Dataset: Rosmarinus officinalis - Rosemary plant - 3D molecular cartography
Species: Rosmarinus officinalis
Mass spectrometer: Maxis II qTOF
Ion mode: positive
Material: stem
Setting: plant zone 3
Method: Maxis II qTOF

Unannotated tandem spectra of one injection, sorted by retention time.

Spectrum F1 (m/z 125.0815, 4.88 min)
<pre>
102.9660:8%
114.0177:4%
115.9597:8%
125.0795:100%
</pre>

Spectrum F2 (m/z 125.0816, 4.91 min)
<pre>
73.0444:10%
84.9613:15%
125.0815:100%
</pre>

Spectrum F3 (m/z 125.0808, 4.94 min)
<pre>
84.0476:14%
84.1078:3%
97.0288:11%
125.0807:100%
</pre>

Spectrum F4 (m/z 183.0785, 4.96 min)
<pre>
87.9482:30%
88.9297:26%
97.9690:89%
105.0298:28%
105.8832:17%
113.9604:4%
141.9548:40%
148.9784:22%
159.9697:25%
171.9712:16%
177.9585:11%
183.0753:100%
</pre>

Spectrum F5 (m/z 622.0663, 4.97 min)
<pre>
212.9160:36%
226.9117:47%
245.9328:30%
250.9085:49%
254.9173:51%
267.9667:37%
285.9556:30%
288.9249:46%
329.9396:43%
429.7712:33%
475.9840:64%
477.9899:43%
539.9971:73%
558.0243:100%
</pre>

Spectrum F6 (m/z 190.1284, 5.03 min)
<pre>
167.9489:24%
190.1275:100%
</pre>

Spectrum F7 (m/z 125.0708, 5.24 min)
<pre>
124.9318:16%
125.0196:30%
125.0782:100%
125.3544:5%
</pre>

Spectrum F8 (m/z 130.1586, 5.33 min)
<pre>
113.2166:10%
130.1579:100%
</pre>

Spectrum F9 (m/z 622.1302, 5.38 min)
<pre>
226.9771:42%
245.9292:41%
265.9523:40%
291.9532:38%
327.9522:34%
329.9570:42%
349.9681:33%
353.9625:40%
391.9703:41%
393.9683:39%
476.0047:33%
477.9853:100%
540.0026:66%
558.0402:72%
</pre>

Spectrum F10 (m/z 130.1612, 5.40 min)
<pre>
77.0811:7%
80.3474:10%
130.1581:100%
</pre>

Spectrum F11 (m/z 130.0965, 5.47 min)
<pre>
69.9782:100%
85.0401:67%
116.0069:89%
</pre>

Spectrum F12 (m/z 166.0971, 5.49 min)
<pre>
124.0887:21%
125.0250:17%
125.0628:5%
150.0283:22%
166.0950:100%
</pre>

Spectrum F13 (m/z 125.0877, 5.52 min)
<pre>
84.9665:100%
</pre>

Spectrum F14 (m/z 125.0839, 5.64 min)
<pre>
105.8915:100%
</pre>

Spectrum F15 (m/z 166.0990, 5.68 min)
<pre>
124.0840:72%
138.0583:26%
166.0960:100%
</pre>

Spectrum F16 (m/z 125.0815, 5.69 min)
<pre>
111.0295:100%
</pre>

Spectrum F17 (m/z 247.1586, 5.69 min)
<pre>
124.0860:100%
148.0939:13%
213.0376:17%
235.9536:19%
247.1625:34%
</pre>

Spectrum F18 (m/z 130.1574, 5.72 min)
<pre>
85.0399:6%
130.1590:100%
</pre>

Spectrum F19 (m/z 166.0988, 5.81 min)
<pre>
124.0885:49%
143.0739:19%
166.0954:100%
</pre>

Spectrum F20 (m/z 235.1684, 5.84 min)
<pre>
149.0733:11%
179.1090:12%
200.1276:2%
235.1692:100%
</pre>

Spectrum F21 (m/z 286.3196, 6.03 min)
<pre>
169.1568:20%
205.2983:5%
280.9253:15%
286.3173:100%
</pre>

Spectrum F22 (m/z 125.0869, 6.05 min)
<pre>
84.9704:3%
97.0698:11%
125.0844:100%
</pre>

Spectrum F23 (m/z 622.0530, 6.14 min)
<pre>
174.9770:40%
201.9876:44%
243.9323:57%
309.9543:30%
311.9489:24%
352.9243:28%
393.9613:74%
475.9864:79%
540.0032:100%
</pre>

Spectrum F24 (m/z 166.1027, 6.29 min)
<pre>
124.0910:100%
125.0651:95%
</pre>

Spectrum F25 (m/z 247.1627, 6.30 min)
<pre>
124.0883:100%
134.8189:4%
148.0889:9%
149.8456:2%
230.1418:6%
</pre>

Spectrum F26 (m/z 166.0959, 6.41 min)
<pre>
84.9594:12%
98.8920:7%
124.0862:39%
149.0220:10%
166.0967:100%
</pre>

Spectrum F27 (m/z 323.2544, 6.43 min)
<pre>
137.0859:12%
323.2565:100%
</pre>

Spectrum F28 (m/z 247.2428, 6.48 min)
<pre>
124.0666:7%
124.0874:100%
125.1184:3%
165.1217:13%
167.1357:8%
189.1151:4%
206.1478:7%
211.0749:9%
243.7986:2%
</pre>

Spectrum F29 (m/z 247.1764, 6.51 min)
<pre>
124.0871:100%
148.0891:9%
165.1105:19%
188.1160:8%
</pre>

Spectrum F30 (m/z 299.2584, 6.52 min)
<pre>
85.1005:8%
97.0991:18%
101.0945:11%
137.1279:8%
165.1626:10%
179.1378:9%
194.1678:11%
213.0667:10%
253.1586:8%
253.2567:5%
258.2736:10%
263.2464:16%
299.2604:100%
</pre>

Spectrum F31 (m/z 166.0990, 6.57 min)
<pre>
124.0832:16%
126.0765:15%
149.0851:8%
166.0956:100%
</pre>

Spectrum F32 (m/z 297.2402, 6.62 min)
<pre>
297.2415:100%
297.2906:11%
</pre>

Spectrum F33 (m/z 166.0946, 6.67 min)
<pre>
125.0828:100%
149.0704:68%
</pre>

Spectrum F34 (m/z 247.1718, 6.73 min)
<pre>
124.0882:100%
125.0918:6%
148.0818:10%
165.1115:7%
189.1234:6%
206.1451:5%
230.1663:5%
247.1689:19%
</pre>

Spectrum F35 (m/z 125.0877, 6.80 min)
<pre>
71.2997:51%
75.8140:85%
102.5247:100%
</pre>

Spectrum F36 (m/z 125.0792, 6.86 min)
<pre>
70.0729:80%
97.0619:99%
107.0625:53%
108.0604:80%
115.9660:100%
</pre>

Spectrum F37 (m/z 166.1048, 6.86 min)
<pre>
124.0859:100%
125.0739:15%
125.1028:9%
149.0922:15%
</pre>

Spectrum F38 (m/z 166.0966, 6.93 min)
<pre>
108.0524:6%
123.0194:12%
124.0886:40%
126.0721:6%
139.0460:11%
149.0634:6%
149.0828:9%
166.0991:100%
</pre>

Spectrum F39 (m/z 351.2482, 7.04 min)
<pre>
305.2501:23%
305.2622:18%
329.6647:8%
351.2451:100%
</pre>

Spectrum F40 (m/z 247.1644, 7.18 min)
<pre>
107.0565:8%
124.0884:100%
124.1221:6%
148.0850:15%
165.1154:17%
206.1395:7%
247.1656:73%
</pre>

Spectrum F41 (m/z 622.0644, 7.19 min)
<pre>
212.9102:96%
225.9604:98%
245.9391:83%
252.9343:60%
271.9287:100%
311.9455:19%
313.9465:90%
351.9689:60%
354.0082:73%
413.9699:98%
493.1907:29%
</pre>

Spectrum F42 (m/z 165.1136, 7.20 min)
<pre>
124.0879:30%
125.0785:3%
147.9272:10%
148.0844:11%
149.0925:9%
165.1152:100%
</pre>

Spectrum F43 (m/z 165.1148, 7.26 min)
<pre>
106.0407:11%
107.0585:14%
107.0750:5%
165.1131:100%
</pre>

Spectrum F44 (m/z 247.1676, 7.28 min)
<pre>
74.9270:4%
124.0335:3%
124.0873:100%
124.1095:13%
125.0874:6%
148.0843:6%
165.1141:5%
189.1125:5%
206.1366:12%
247.1689:55%
</pre>

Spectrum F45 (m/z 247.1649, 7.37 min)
<pre>
124.0858:100%
124.9540:3%
125.0852:4%
148.0844:13%
165.1116:6%
189.1098:3%
203.1392:5%
206.1443:18%
219.1219:5%
247.1656:52%
</pre>

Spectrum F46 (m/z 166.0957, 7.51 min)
<pre>
107.0504:11%
120.0781:11%
124.0876:85%
125.0785:9%
166.0984:100%
</pre>

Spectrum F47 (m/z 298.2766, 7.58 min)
<pre>
89.0611:13%
95.0882:19%
97.1013:10%
117.0903:23%
127.1437:11%
130.9011:9%
135.1357:14%
145.1335:7%
239.2238:18%
253.2129:14%
257.2549:100%
275.2583:20%
276.8323:7%
</pre>

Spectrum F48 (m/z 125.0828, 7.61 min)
<pre>
124.0941:8%
125.0222:12%
125.0311:17%
125.0346:10%
125.0857:100%
125.1124:8%
</pre>

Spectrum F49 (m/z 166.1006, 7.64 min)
<pre>
74.9529:2%
80.9492:12%
106.9004:4%
124.0864:78%
125.0892:8%
149.0926:5%
166.1004:100%
</pre>

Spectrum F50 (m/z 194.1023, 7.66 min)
<pre>
137.0606:91%
152.9747:100%
</pre>

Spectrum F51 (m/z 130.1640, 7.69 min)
<pre>
85.0436:100%
</pre>

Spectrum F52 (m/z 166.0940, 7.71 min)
<pre>
76.9346:7%
108.0460:9%
116.8670:5%
123.0886:14%
124.0863:61%
125.0723:11%
156.0882:5%
166.0968:100%
</pre>

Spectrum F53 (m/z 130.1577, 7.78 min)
<pre>
85.0383:14%
93.0598:27%
130.1579:100%
</pre>

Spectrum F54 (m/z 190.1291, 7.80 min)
<pre>
108.0627:23%
149.0877:11%
173.0863:22%
190.1258:100%
</pre>

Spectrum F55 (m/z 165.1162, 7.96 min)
<pre>
77.8776:7%
83.0646:9%
107.0581:17%
123.0924:8%
124.0884:25%
148.0412:11%
148.0823:7%
165.1131:100%
</pre>

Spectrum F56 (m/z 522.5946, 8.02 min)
<pre>
467.5382:6%
519.0342:4%
522.5946:100%
</pre>

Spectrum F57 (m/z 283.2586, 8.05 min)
<pre>
127.1481:11%
199.0769:38%
223.1127:25%
241.1152:21%
265.2563:100%
</pre>

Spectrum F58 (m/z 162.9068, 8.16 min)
<pre>
96.8780:6%
162.9081:100%
</pre>

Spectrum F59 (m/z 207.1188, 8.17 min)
<pre>
149.0658:70%
166.1350:100%
191.0943:56%
</pre>

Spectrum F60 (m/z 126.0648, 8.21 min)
<pre>
126.0690:100%
126.0882:64%
126.1278:11%
126.2730:2%
</pre>

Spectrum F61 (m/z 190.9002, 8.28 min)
<pre>
153.0581:100%
</pre>

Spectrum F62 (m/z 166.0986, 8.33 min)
<pre>
86.8777:4%
108.0441:2%
109.0694:4%
124.0872:58%
125.0878:4%
166.0975:100%
</pre>

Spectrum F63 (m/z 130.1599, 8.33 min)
<pre>
85.0411:27%
130.1592:100%
</pre>

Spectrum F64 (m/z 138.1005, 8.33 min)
<pre>
97.0708:21%
110.0703:33%
110.1433:5%
138.1006:100%
</pre>

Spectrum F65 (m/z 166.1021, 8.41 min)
<pre>
83.0607:3%
107.0585:3%
107.0832:2%
123.0986:1%
124.0885:57%
125.0753:11%
148.0843:1%
149.0705:9%
154.0829:2%
166.0986:100%
</pre>

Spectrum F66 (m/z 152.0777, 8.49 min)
<pre>
98.0064:9%
124.0950:18%
135.0617:10%
152.0791:100%
</pre>

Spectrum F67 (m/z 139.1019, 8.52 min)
<pre>
121.0747:100%
</pre>

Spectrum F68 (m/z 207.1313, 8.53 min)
<pre>
149.0780:4%
165.1136:51%
166.1014:46%
207.1310:100%
</pre>

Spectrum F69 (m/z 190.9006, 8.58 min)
<pre>
133.0247:100%
149.1070:19%
178.8985:38%
</pre>

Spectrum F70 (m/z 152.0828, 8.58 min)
<pre>
81.0422:16%
93.0424:15%
110.0692:22%
111.0213:16%
152.0819:100%
</pre>

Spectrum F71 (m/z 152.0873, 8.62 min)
<pre>
110.0691:34%
134.0928:6%
135.0498:15%
152.0891:100%
</pre>

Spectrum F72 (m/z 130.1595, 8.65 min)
<pre>
85.0400:5%
119.8429:5%
130.1592:100%
</pre>

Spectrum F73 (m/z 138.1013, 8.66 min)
<pre>
91.6288:3%
138.1021:100%
</pre>

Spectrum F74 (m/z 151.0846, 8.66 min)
<pre>
107.0874:93%
109.0755:39%
110.0327:87%
111.0506:83%
123.0899:100%
134.0677:87%
</pre>

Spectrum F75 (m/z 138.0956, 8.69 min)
<pre>
97.0816:77%
110.0702:100%
</pre>

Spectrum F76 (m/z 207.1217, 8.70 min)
<pre>
105.8729:14%
124.0800:4%
148.0844:17%
165.1167:23%
167.8922:8%
207.1255:100%
</pre>

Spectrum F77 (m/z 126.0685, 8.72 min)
<pre>
125.0918:7%
126.0653:100%
126.0842:46%
126.1028:20%
126.1323:4%
</pre>

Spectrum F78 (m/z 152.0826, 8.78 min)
<pre>
110.0713:36%
125.0720:9%
152.0804:100%
</pre>

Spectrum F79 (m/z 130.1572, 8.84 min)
<pre>
85.0362:4%
105.8891:3%
130.1593:100%
</pre>

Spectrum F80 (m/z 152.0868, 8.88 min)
<pre>
81.0401:24%
110.0678:20%
111.0858:18%
124.0862:8%
135.0912:18%
152.0846:100%
</pre>

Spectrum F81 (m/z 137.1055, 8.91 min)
<pre>
96.0833:20%
137.1077:100%
</pre>

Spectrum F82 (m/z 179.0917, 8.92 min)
<pre>
121.0780:77%
162.1036:27%
179.0929:100%
</pre>

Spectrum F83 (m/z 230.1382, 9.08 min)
<pre>
175.1084:100%
189.1151:91%
227.9518:15%
</pre>

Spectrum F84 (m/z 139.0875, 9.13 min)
<pre>
97.0757:6%
111.0548:4%
121.0779:11%
139.0912:100%
</pre>

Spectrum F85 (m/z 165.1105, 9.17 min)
<pre>
80.9473:10%
124.0923:24%
125.0695:9%
137.1046:6%
165.1135:100%
</pre>

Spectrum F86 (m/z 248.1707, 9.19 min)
<pre>
80.9491:19%
124.0840:98%
125.0898:100%
125.9604:6%
138.1051:15%
149.0851:23%
188.0968:4%
206.1393:14%
</pre>

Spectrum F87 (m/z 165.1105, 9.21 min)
<pre>
107.0585:6%
120.0780:5%
124.0890:44%
125.0740:4%
134.1597:1%
147.0892:6%
148.0818:16%
165.1135:100%
</pre>

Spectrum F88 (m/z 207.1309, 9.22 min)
<pre>
83.0625:39%
124.0910:31%
148.0867:61%
165.1082:100%
190.0897:38%
</pre>

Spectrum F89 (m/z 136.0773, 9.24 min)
<pre>
136.0213:22%
136.0522:14%
136.0831:100%
</pre>

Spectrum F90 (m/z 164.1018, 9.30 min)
<pre>
124.0857:100%
</pre>

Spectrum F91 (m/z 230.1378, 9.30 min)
<pre>
84.9759:2%
162.9093:12%
172.0623:8%
189.1125:12%
230.1406:100%
</pre>
